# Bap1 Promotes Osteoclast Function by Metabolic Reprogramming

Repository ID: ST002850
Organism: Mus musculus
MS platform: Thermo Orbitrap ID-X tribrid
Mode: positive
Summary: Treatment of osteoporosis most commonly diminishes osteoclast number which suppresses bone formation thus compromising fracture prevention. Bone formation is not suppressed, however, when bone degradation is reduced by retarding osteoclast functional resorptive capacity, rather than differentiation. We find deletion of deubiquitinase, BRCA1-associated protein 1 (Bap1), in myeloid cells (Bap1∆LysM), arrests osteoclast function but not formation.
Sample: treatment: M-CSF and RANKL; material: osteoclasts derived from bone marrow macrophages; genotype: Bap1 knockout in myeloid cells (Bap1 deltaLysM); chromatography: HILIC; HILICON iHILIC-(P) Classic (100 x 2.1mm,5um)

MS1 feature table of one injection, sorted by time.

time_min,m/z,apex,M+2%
15.32,212.102,2.0e3,-
15.32,117.102,1.8e3,-
15.35,136.062,5.5e4,-
15.35,96.081,2.9e3,-
15.39,173.478,1.2e4,-
15.39,164.007,2.8e3,-
15.39,456.854,2.8e3,-
15.39,390.882,2.8e3,-
15.39,113.035,2.8e3,-
15.39,159.067,2.4e3,-
15.42,111.080,4.8e3,-
15.42,116.002,2.2e3,-
15.42,82.014,1.8e3,-
15.45,412.864,2.9e3,-
15.45,76.039,2.6e3,-
15.45,139.112,2.1e3,-
15.48,197.137,2.8e3,-
15.48,550.869,2.7e3,-
15.48,218.949,2.5e3,-
15.48,215.147,2.1e3,-
15.52,84.044,3.3e4,-
15.52,182.118,3.2e3,-
15.52,540.823,2.6e3,-
15.52,209.154,1.7e3,-
15.55,198.953,9.0e4,-
15.55,181.108,2.7e3,-
15.55,82.065,2.4e3,-
15.58,74.097,4.6e4,-
15.58,427.378,3.0e3,-
15.58,137.107,2.8e3,-
15.61,136.062,6.0e4,-
15.61,214.927,3.3e3,-
15.61,726.846,3.1e3,-
15.61,198.113,2.2e3,-
15.64,74.096,6.2e4,-
15.64,132.077,4.0e3,-
15.64,115.070,3.0e3,-
15.64,220.118,2.3e3,-
15.64,195.102,2.3e3,-
15.64,119.086,2.2e3,-
15.68,194.085,1.8e4,-
15.68,441.270,3.0e3,-
15.68,382.903,2.6e3,-
15.71,171.113,6.4e4,-
15.74,178.072,2.8e3,-
15.77,209.128,2.2e3,-
15.81,299.959,2.0e3,-
15.81,110.096,1.7e3,-
15.87,74.096,5.9e4,-
15.93,83.060,4.5e4,-
15.93,102.128,4.4e4,-
